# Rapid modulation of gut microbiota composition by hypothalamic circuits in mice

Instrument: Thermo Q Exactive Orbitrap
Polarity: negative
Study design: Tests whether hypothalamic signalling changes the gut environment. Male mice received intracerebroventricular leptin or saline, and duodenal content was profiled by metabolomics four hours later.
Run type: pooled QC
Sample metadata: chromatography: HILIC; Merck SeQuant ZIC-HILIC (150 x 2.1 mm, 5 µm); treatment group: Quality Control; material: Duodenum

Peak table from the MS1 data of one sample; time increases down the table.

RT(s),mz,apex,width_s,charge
1435,91.0276,3.5e5,23,-
1435,102.9346,8.4e4,45,-
1435,294.8963,5.3e4,58,-
1435,279.9016,4.5e4,42,-
1435,197.9070,3.7e4,42,-
1435,244.8964,3.7e4,23,-
1435,388.8415,3.7e4,29,-
1435,258.9366,3.6e4,39,-
1435,147.9712,2.7e4,48,-
1435,124.0415,2.6e4,29,-
1438,182.9009,5.0e4,68,-
1438,115.0161,4.2e4,154,-
1438,143.0724,4.1e4,23,-
1438,129.0401,4.0e4,48,-
1441,92.0107,8.7e4,125,-
1441,210.9697,2.3e4,20,-
1444,75.0090,4.5e5,424,-
1444,90.9811,4.0e5,84,-
1444,249.8919,3.6e4,55,-
1451,228.9991,1.7e5,78,-
1451,327.2333,3.7e4,61,-
1451,142.0520,3.5e4,122,-
1451,145.0882,3.5e4,16,-
1454,116.9085,4.9e4,116,-
1454,243.0098,2.2e4,16,-
1457,90.9817,3.4e5,26,-
1457,149.0479,6.9e4,87,-
1457,126.0209,3.9e4,52,-
1457,257.9186,2.9e4,42,-
1457,178.9212,2.6e4,64,-
1464,90.9935,1.1e5,52,-
1464,182.9975,1.0e5,119,-
1464,345.8942,5.7e4,52,-
1464,208.9739,3.6e4,64,-
1467,158.9796,7.5e4,42,-
1467,195.0517,4.9e4,68,-
1467,125.0368,3.6e4,61,-
1470,194.9894,4.0e4,119,-
1470,224.0415,3.9e4,35,-
1470,144.0314,3.8e4,48,-
1470,245.9035,3.5e4,29,-
1470,183.0053,3.1e4,35,-
1470,151.0412,2.8e4,32,-
1470,296.8913,2.6e4,23,-
1473,68.9958,4.2e5,32,-
1473,316.9480,3.7e4,39,-
1473,179.9037,3.2e4,19,-
1477,189.8705,2.8e4,32,-
1477,144.0678,2.6e4,26,-
1480,90.9115,3.5e4,29,-
1480,118.0061,3.3e4,26,-
1483,143.0724,2.9e4,19,-
1483,191.9294,2.6e4,32,-
1486,91.9909,6.7e4,42,-
1486,244.8965,3.4e4,58,-
1486,110.0261,3.3e4,32,-
1486,188.8586,2.7e4,19,-
1493,146.9611,6.6e4,26,-
1493,138.0321,2.8e4,35,-
1496,157.0128,2.9e5,659,-
1499,91.0277,3.8e5,74,-
1499,90.9803,2.4e5,29,-
1499,127.9405,4.0e4,48,-
1499,137.0367,3.9e4,77,-
1499,148.9811,3.1e4,61,-
1502,90.9849,7.6e4,32,-
1502,171.9873,4.9e4,164,-
1502,316.9100,3.5e4,22,-
1502,266.9245,3.0e4,39,-
1506,159.9874,6.0e4,145,-
1509,68.9958,4.8e5,19,-
1509,91.0283,1.1e5,19,-
1509,130.0521,4.9e4,199,-
1509,154.9972,4.9e4,71,-
1509,84.0096,3.9e4,80,-
1509,163.9145,3.6e4,32,-
1512,158.0832,4.2e4,74,-
1512,191.9294,4.0e4,32,-
1512,292.9865,3.0e4,23,-
1515,197.8528,1.2e5,116,-
1515,239.9039,1.1e5,215,-
1522,118.0060,5.2e4,29,-
1522,61.9899,4.4e4,45,-
1522,113.0257,3.9e4,87,-
1525,182.9977,1.3e5,80,-
1525,235.9264,5.3e4,100,-
1525,142.9973,5.3e4,199,-
1525,155.8752,4.1e4,42,-
1525,159.9662,3.8e4,84,-
1528,144.0313,5.3e4,26,-
1528,144.0677,4.2e4,48,-
1528,241.9896,3.5e4,45,-
1528,159.0674,3.2e4,48,-
1531,242.8994,5.5e4,61,-
1531,174.8297,5.2e4,42,-
1534,90.9812,3.5e5,67,-
1534,209.9495,1.1e5,138,-
1534,366.9851,4.7e4,51,-
1538,170.8342,1.8e5,141,-
1538,224.9091,1.5e5,299,-
